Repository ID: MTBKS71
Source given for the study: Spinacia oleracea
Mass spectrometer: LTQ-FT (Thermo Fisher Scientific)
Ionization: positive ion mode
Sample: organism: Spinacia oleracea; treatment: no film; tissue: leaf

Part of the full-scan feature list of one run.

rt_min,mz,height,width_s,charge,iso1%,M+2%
20.09,404.229,1.5e4,12,-,-,-
20.09,688.369,1.4e4,15,-,-,-
20.09,308.001,1.2e4,34,-,-,-
20.09,988.475,1.0e4,17,2,136,-
20.09,739.814,9.2e3,13,-,-,-
20.09,536.067,8.3e3,10,-,-,-
20.09,706.230,7.7e3,15,-,-,-
20.13,691.099,2.0e4,36,-,-,-
20.13,598.077,1.7e4,6,-,-,-
20.13,689.084,1.5e4,10,-,-,-
20.13,708.090,1.3e4,11,-,-,-
20.13,965.397,1.3e4,10,-,-,-
20.13,394.917,1.2e4,10,-,-,-
20.13,425.296,1.2e4,8,-,-,-
20.13,603.325,1.2e4,8,-,-,-
20.13,1015.763,8.2e3,11,-,-,-
20.16,648.169,2.4e4,15,-,-,-
20.16,803.597,1.6e4,10,-,-,-
20.16,719.305,1.6e4,10,-,-,-
20.16,971.625,1.2e4,19,-,-,-
20.16,739.529,9.0e3,13,-,-,-
20.16,603.201,8.9e3,15,-,-,-
20.16,739.384,7.7e3,10,-,-,-
20.19,614.277,2.8e4,28,-,-,-
20.19,971.249,2.7e4,11,-,-,-
20.19,803.264,2.7e4,13,-,-,-
20.19,648.085,2.6e4,13,1,33,-
20.19,971.001,2.4e4,11,-,-,-
20.19,598.156,2.2e4,13,-,-,-
20.19,863.664,2.1e4,15,-,-,-
20.19,540.947,2.1e4,15,-,-,-
20.19,777.602,2.1e4,7,-,-,-
20.19,598.002,2.0e4,10,-,-,-
20.19,812.711,1.7e4,10,-,-,-
20.19,764.606,1.5e4,15,-,-,-
20.19,971.499,1.2e4,11,-,-,-
20.19,309.998,1.1e4,43,-,-,-
20.19,778.699,1.1e4,15,-,-,-
20.19,469.354,1.1e4,41,-,-,-
20.19,1109.569,7.9e3,9,-,-,-
20.19,598.387,7.8e3,10,-,-,-
20.19,1109.853,7.8e3,17,-,-,-
20.19,1108.418,7.4e3,24,-,-,-
20.22,598.234,2.5e4,9,-,-,-
20.22,971.125,2.5e4,7,-,-,-
20.22,764.830,2.5e4,9,-,-,-
20.22,776.799,2.3e4,19,1,34,59
20.22,707.093,2.0e4,11,-,-,-
20.22,860.309,1.8e4,7,-,-,-
20.22,862.998,1.7e4,13,-,-,-
20.22,812.909,1.6e4,13,-,-,-
20.22,764.718,1.6e4,17,-,-,-
20.22,739.102,1.4e4,11,-,-,-
20.22,812.809,1.3e4,15,-,-,-
20.22,777.700,1.2e4,10,-,-,-
20.22,1109.428,1.1e4,15,-,-,-
20.22,903.120,1.0e4,15,-,-,-
20.22,598.148,1.0e4,13,-,-,-
20.22,1140.660,8.8e3,31,-,-,-
20.22,859.807,8.6e3,7,-,-,-
20.22,647.417,7.3e3,11,-,-,-
20.22,1097.304,7.3e3,11,-,-,-
20.22,833.420,7.2e3,11,-,-,-
20.25,812.611,2.4e4,9,-,-,-
20.25,641.221,2.2e4,7,-,-,-
20.25,738.830,1.9e4,11,-,-,-
20.25,970.876,1.8e4,18,2,124,-
20.25,860.183,9.6e3,15,-,-,-
20.25,739.192,9.2e3,13,-,-,-
20.25,813.113,9.1e3,17,-,-,-
20.25,966.400,8.5e3,15,-,-,-
20.25,739.283,7.8e3,13,-,-,-
20.25,859.933,7.5e3,11,2,106,-
20.28,921.403,1.6e4,24,-,-,-
20.28,597.770,1.3e4,17,-,-,-
20.28,902.901,1.2e4,11,-,-,-
20.28,1109.712,1.1e4,13,-,-,-
20.28,764.496,9.5e3,15,-,-,-
20.28,707.184,7.8e3,11,-,-,-
20.28,738.737,7.6e3,13,-,-,-
20.31,597.847,2.8e4,16,-,-,-
20.31,691.059,2.7e4,19,-,-,-
20.31,552.848,2.5e4,26,-,-,-
20.31,789.777,2.1e4,24,-,-,-
20.31,411.129,2.1e4,9,-,-,-
20.31,580.261,2.0e4,9,-,-,-
20.31,394.894,1.9e4,14,-,-,-
20.31,502.589,1.9e4,14,-,-,-
20.31,695.175,1.8e4,9,-,-,-
20.31,425.268,1.8e4,11,-,-,-
20.31,579.313,1.7e4,7,-,-,-
20.31,460.708,1.6e4,14,-,-,-
20.31,446.166,1.2e4,7,-,-,-
20.31,578.812,1.0e4,7,-,-,-
20.31,345.531,8.9e3,13,-,-,-
20.31,563.221,7.2e3,7,-,-,-
20.34,691.046,2.1e4,14,-,-,-
20.34,614.266,1.9e4,13,-,-,-
20.34,1123.682,1.7e4,47,1,81,-
20.34,680.225,1.7e4,11,-,-,-
20.34,832.871,1.7e4,7,2,83,-
20.34,789.763,1.6e4,16,-,-,-
20.34,921.382,1.3e4,13,-,-,-
20.34,502.580,1.2e4,7,-,-,-
20.34,598.309,1.1e4,11,-,-,-
20.34,460.698,1.1e4,9,-,-,-
20.34,394.886,1.1e4,7,-,-,-
20.34,368.570,7.8e3,22,-,-,-
20.37,1127.314,2.0e4,7,1,85,-
20.37,359.741,7.8e3,16,-,-,-
20.40,982.702,1.1e4,11,3,119,-
20.40,269.800,8.7e3,13,-,-,-
20.43,595.312,2.7e4,9,3,109,-
20.43,714.874,2.6e4,11,-,-,-
20.43,614.286,2.5e4,16,-,-,-
20.43,691.070,2.4e4,14,-,-,-
20.43,552.857,1.9e4,13,-,-,-
20.43,789.790,1.9e4,9,-,-,-
20.43,595.227,1.5e4,14,2,89,-
20.43,921.416,1.4e4,9,-,-,-
20.43,1105.692,1.4e4,11,-,-,-
20.43,551.854,1.0e4,109,-,-,-
20.43,649.157,1.0e4,11,-,-,-
20.43,597.926,1.0e4,11,-,-,-
20.43,359.733,9.3e3,14,-,-,-
20.43,549.750,8.9e3,14,-,-,-
20.43,359.737,8.9e3,7,-,-,-
20.43,269.803,8.8e3,13,-,-,-
20.43,539.581,7.8e3,14,-,-,-
20.43,892.210,7.5e3,16,-,-,-
20.43,179.868,7.0e3,13,-,-,-
20.46,951.808,2.8e4,7,-,-,-
20.46,1020.100,2.7e4,11,-,-,-
20.46,649.795,2.7e4,9,-,-,-
20.46,1019.959,2.5e4,14,-,-,-
20.46,1020.388,2.0e4,13,-,-,-
20.46,895.884,1.4e4,7,-,-,-
20.46,539.591,9.5e3,11,-,-,-
20.46,215.841,8.6e3,13,-,-,-
20.49,892.339,2.7e4,9,1,29,-
20.49,893.091,2.3e4,13,-,-,-
20.49,350.117,2.3e4,58,-,-,-
20.49,649.885,2.0e4,14,-,-,-
20.49,371.207,1.7e4,7,-,-,-
20.49,549.671,1.5e4,7,-,-,-
20.49,1019.811,1.4e4,16,-,-,-
20.49,1139.657,1.3e4,24,-,-,-
20.49,595.308,1.2e4,16,-,-,-
20.49,1019.672,9.8e3,13,-,-,-
20.52,714.774,2.4e4,14,-,-,-
20.52,595.479,2.2e4,9,-,-,-
20.52,595.395,2.2e4,14,3,59,-
20.52,893.215,1.5e4,13,-,-,-
20.52,502.609,1.3e4,28,-,-,-
20.52,389.218,1.2e4,7,-,-,-
20.52,716.072,1.1e4,14,-,-,-
20.52,308.001,1.1e4,17,-,-,-
20.52,795.412,9.4e3,20,-,-,-
20.52,713.972,9.3e3,11,-,-,-
20.52,1172.342,9.2e3,7,-,-,-
20.52,649.597,7.1e3,14,-,-,-
20.55,649.248,2.5e4,20,-,-,-
20.55,874.627,2.1e4,5,-,-,-
20.55,236.184,1.8e4,11,-,-,-
20.55,494.160,9.8e3,7,-,-,-
20.58,691.094,2.0e4,11,-,-,-
20.58,874.374,1.9e4,7,-,-,-
20.58,863.622,1.6e4,7,-,-,-
20.58,1141.330,1.4e4,13,1,65,-
20.58,691.111,7.5e3,19,-,-,-
20.61,963.360,7.7e3,8,-,-,-
20.65,614.320,1.3e4,13,-,-,-
20.65,460.731,1.1e4,40,-,-,-
20.65,469.355,9.1e3,13,-,-,-
20.68,614.310,2.5e4,11,-,-,-
20.68,789.823,2.4e4,11,-,-,-
20.68,552.880,2.2e4,15,-,-,-
20.68,394.921,2.0e4,13,-,-,-
20.68,649.522,2.0e4,6,-,-,-
20.68,502.625,1.9e4,8,-,-,-
20.68,425.294,1.8e4,19,-,-,-
20.68,1105.738,1.5e4,10,-,-,-
20.68,368.591,1.4e4,13,-,-,-
20.68,378.030,7.9e3,34,-,-,-
20.68,382.030,7.2e3,120,-,-,-
20.71,804.173,1.8e4,9,-,-,-
20.71,1212.034,1.6e4,8,-,-,-
20.71,394.912,1.6e4,13,-,-,-
20.71,825.210,1.1e4,8,-,-,-
20.74,347.077,2.7e4,7,-,-,-
20.74,789.780,2.5e4,15,-,-,-
20.74,552.857,2.4e4,17,-,-,-
20.74,394.900,1.8e4,19,-,-,-
20.74,368.575,1.2e4,15,-,-,-
20.74,691.051,1.0e4,17,-,-,-
20.74,266.233,7.4e3,21,-,-,-
20.74,368.566,7.3e3,15,-,-,-
20.77,1382.110,2.0e4,24,-,-,-
20.77,803.171,1.3e4,13,-,-,-
20.77,789.213,1.2e4,9,-,-,-
20.77,269.797,7.3e3,15,-,-,-
20.80,394.905,1.9e4,23,-,-,-
20.80,502.602,1.8e4,13,-,-,-
20.80,460.720,1.7e4,13,-,-,-
20.80,425.280,1.5e4,23,-,-,-
20.80,1314.251,1.4e4,5,-,-,-
20.80,684.127,1.3e4,7,-,-,-
20.80,308.001,1.3e4,15,-,-,-
20.80,368.578,1.1e4,49,-,-,-
20.83,1330.359,2.5e4,7,1,70,-
20.83,333.061,2.3e4,7,-,-,-
20.83,219.059,2.2e4,9,-,-,-
20.83,614.275,2.2e4,15,-,-,-
20.83,552.847,2.0e4,11,-,-,-
20.83,1265.446,1.9e4,11,1,68,-
20.83,1139.002,1.8e4,9,-,-,-
20.83,502.591,1.4e4,11,-,-,-
20.83,460.710,1.2e4,13,-,-,-
20.83,394.895,1.1e4,13,-,-,-
20.83,614.263,1.1e4,17,-,-,-
20.83,425.270,1.0e4,9,-,-,-
20.83,1139.503,9.8e3,15,-,-,-
20.83,460.702,8.6e3,11,-,-,-
20.86,1249.408,1.6e4,11,-,-,-
20.86,695.124,1.2e4,9,-,-,-
20.86,345.541,7.1e3,17,-,-,-
20.89,642.241,1.7e4,9,-,-,-
20.93,983.371,7.4e3,16,-,-,-
20.96,1141.328,2.3e4,8,-,-,-
20.96,249.206,8.2e3,40,-,-,-
20.99,1122.360,2.4e4,12,-,-,-
20.99,924.237,2.2e4,6,-,-,-
20.99,1047.201,1.7e4,10,3,170,-
20.99,502.615,1.2e4,40,-,-,-
20.99,1208.388,1.0e4,14,-,-,-
20.99,982.181,1.0e4,16,-,-,-
20.99,541.281,8.6e3,14,-,-,-
21.03,691.087,2.5e4,10,-,-,-
21.03,614.301,2.3e4,30,-,-,-
21.03,982.124,2.2e4,12,-,-,-
21.03,1208.692,2.2e4,8,-,-,-
21.03,1122.426,2.1e4,8,-,-,-
21.03,552.872,2.0e4,8,-,-,-
21.03,1047.666,2.0e4,12,-,-,-
21.03,982.000,1.8e4,14,-,-,-
21.03,924.355,1.5e4,16,-,-,-
21.03,979.273,1.5e4,8,-,-,-
21.03,1047.133,1.4e4,12,3,245,-
21.03,1122.005,1.4e4,10,-,-,-
21.03,394.912,1.4e4,10,-,-,-
21.03,1105.714,1.3e4,23,-,-,-
21.03,1309.090,1.2e4,10,-,-,-
21.03,924.120,1.2e4,16,-,-,-
21.03,1273.317,1.1e4,12,1,58,-
21.03,1208.771,1.1e4,8,-,-,-
21.03,368.586,1.0e4,16,-,-,-
21.03,873.167,1.0e4,14,-,-,-
21.03,982.368,9.3e3,16,-,-,-
21.03,872.890,9.2e3,14,-,-,-
21.03,812.421,9.2e3,41,-,-,-
21.03,1048.468,8.5e3,16,-,-,-
21.03,1208.615,8.1e3,10,-,-,-
21.03,1208.159,7.9e3,14,-,-,-
21.06,1122.290,2.5e4,8,-,-,-
21.06,1047.337,2.2e4,10,-,-,-
21.06,982.251,2.2e4,12,-,-,-
21.06,833.237,2.0e4,12,-,-,-
21.06,1122.216,1.9e4,12,-,-,-
21.06,425.093,1.6e4,12,-,-,-
21.06,924.474,1.6e4,12,-,-,-
21.06,1120.734,1.2e4,42,-,-,-
21.06,924.532,1.1e4,18,-,-,-
21.06,1047.736,1.1e4,14,-,-,-
21.06,873.112,9.9e3,12,-,-,-
21.06,924.650,7.0e3,18,-,-,-
21.09,981.939,2.5e4,16,-,-,-
21.09,1123.683,1.6e4,31,1,74,-
21.09,982.308,1.3e4,10,-,-,-
21.09,394.929,1.1e4,16,-,-,-
21.09,462.161,1.1e4,6,-,-,-
21.09,308.001,1.1e4,21,-,-,-
21.09,1122.500,8.9e3,10,1,78,-
21.09,1122.063,8.7e3,18,-,-,-
21.12,786.283,2.8e4,8,-,-,-
21.12,469.355,1.1e4,23,-,-,-
21.12,502.621,9.9e3,10,-,-,-
21.16,691.077,2.3e4,10,-,-,-
21.16,350.117,2.3e4,27,-,-,-
21.16,614.291,2.1e4,12,-,-,-
21.16,423.214,2.1e4,8,-,-,-
21.16,965.260,1.9e4,8,-,-,-
21.16,394.907,1.5e4,33,-,-,-
21.16,743.299,1.1e4,10,-,-,-
21.16,368.581,1.0e4,14,-,-,-
21.16,817.523,9.5e3,8,-,-,-
21.16,743.024,9.5e3,10,-,-,-
21.16,817.327,8.3e3,25,-,-,-
21.16,743.114,7.9e3,27,-,-,-
21.16,908.137,7.7e3,11,-,-,-
21.19,467.159,2.3e4,8,-,-,-
21.19,817.426,1.4e4,19,-,-,-
21.19,541.282,1.1e4,12,-,-,-
21.19,817.223,8.5e3,11,-,-,-
21.19,743.207,8.0e3,16,-,-,-
21.22,691.061,1.7e4,6,-,-,-
21.22,309.998,9.1e3,43,-,-,-
21.22,460.712,8.7e3,13,-,-,-
21.22,519.245,7.4e3,9,-,-,-
21.22,681.440,7.2e3,11,-,-,-
21.25,884.899,2.8e4,7,-,-,-
21.25,551.353,1.4e4,27,-,-,-
21.25,1382.116,1.2e4,13,-,-,-
21.25,885.649,8.4e3,7,-,-,-
21.25,359.733,7.1e3,11,-,-,-
21.28,769.278,2.2e4,12,-,-,-
21.28,691.087,2.1e4,14,-,-,-
21.28,502.613,1.3e4,14,-,-,-
21.28,681.357,1.1e4,17,-,-,-
21.28,817.620,8.1e3,11,-,-,-
21.31,593.245,2.0e4,8,-,-,-
21.31,958.444,1.7e4,16,2,134,-
21.31,905.338,1.3e4,9,1,54,-
21.31,639.632,7.5e3,10,-,-,-
21.35,236.184,2.2e4,13,-,-,-
21.35,552.876,1.9e4,12,-,-,-
21.35,610.272,1.3e4,14,-,-,-
21.35,974.178,1.3e4,10,-,-,-
21.38,974.428,2.3e4,8,-,-,-
21.38,460.718,9.5e3,14,-,-,-
21.42,493.193,1.6e4,6,-,-,-
21.42,368.584,9.9e3,34,-,-,-
21.45,1009.285,1.6e4,6,-,-,-
21.45,266.233,8.6e3,23,-,-,-
21.48,552.886,1.6e4,16,-,-,-
21.48,394.922,1.3e4,20,-,-,-
21.48,502.628,1.2e4,14,-,-,-
21.48,1105.750,1.1e4,8,-,-,-
21.48,425.301,1.1e4,18,-,-,-
21.48,460.743,1.1e4,12,-,-,-
21.48,803.278,8.8e3,16,-,-,-
21.51,1139.657,7.8e3,18,-,-,-
21.55,666.262,1.2e4,10,-,-,-
21.55,425.093,1.1e4,8,-,-,-
21.55,840.258,1.1e4,8,-,-,-
21.58,482.627,2.2e4,6,-,-,-
21.58,509.094,1.1e4,10,-,-,-
21.58,631.225,9.9e3,8,-,-,-
21.61,765.226,2.2e4,8,1,40,-
21.61,614.307,1.5e4,12,-,-,-
21.61,1303.323,1.3e4,14,1,58,-
21.61,541.282,1.2e4,24,-,-,-
21.61,655.200,1.2e4,8,-,-,-
21.61,218.102,9.9e3,10,-,-,-
21.61,425.296,7.9e3,32,-,-,-
21.64,218.103,2.4e4,10,-,-,-
21.64,691.100,1.6e4,8,-,-,-
21.64,614.313,1.5e4,12,-,-,-
21.64,699.178,1.1e4,8,-,-,-
21.64,668.278,1.1e4,8,-,-,-
21.64,266.233,7.7e3,14,-,-,-
21.64,382.030,7.1e3,24,-,-,-
21.68,614.273,2.1e4,14,-,-,-
21.68,552.850,2.0e4,24,-,-,-
21.68,425.272,1.3e4,37,-,-,-
21.71,468.245,2.8e4,8,-,-,-
21.71,309.998,1.0e4,39,-,-,-
21.75,789.801,1.8e4,10,-,-,-
21.75,289.165,1.4e4,6,-,-,-
21.75,921.428,1.2e4,16,-,-,-
21.75,1105.703,1.2e4,12,-,-,-
21.78,788.217,1.5e4,14,1,32,-
21.78,798.303,1.2e4,8,-,-,-
21.78,1009.284,9.1e3,8,-,-,-
21.78,378.030,7.2e3,22,-,-,-
21.81,542.209,1.2e4,8,-,-,-
21.81,525.182,1.2e4,8,-,-,-
21.85,840.258,1.7e4,14,-,-,-
21.85,469.354,9.7e3,24,-,-,-
21.85,308.001,9.5e3,28,-,-,-
21.88,614.274,1.6e4,14,-,-,-
21.88,908.160,1.1e4,8,-,-,-
21.91,691.065,2.8e4,15,-,-,-
21.91,552.857,2.1e4,12,-,-,-
21.91,460.716,1.4e4,63,-,-,-
21.91,840.702,9.9e3,25,-,-,-
21.91,1293.045,9.6e3,8,-,-,-
21.91,368.570,8.2e3,8,-,-,-
21.91,249.206,7.5e3,53,-,-,-
21.95,994.691,2.5e4,8,-,-,-
21.95,321.758,2.5e4,8,-,-,-
21.95,502.597,1.7e4,15,-,-,-
21.95,1382.090,1.6e4,10,-,-,-
21.95,425.276,1.5e4,23,-,-,-
21.95,394.900,1.5e4,39,-,-,-
21.95,321.752,1.4e4,8,-,-,-
21.95,322.097,1.3e4,8,-,-,-
21.95,995.191,1.2e4,8,-,-,-
21.98,552.862,2.4e4,21,-,-,-
21.98,833.217,2.2e4,6,-,-,-
21.98,502.604,1.6e4,25,-,-,-
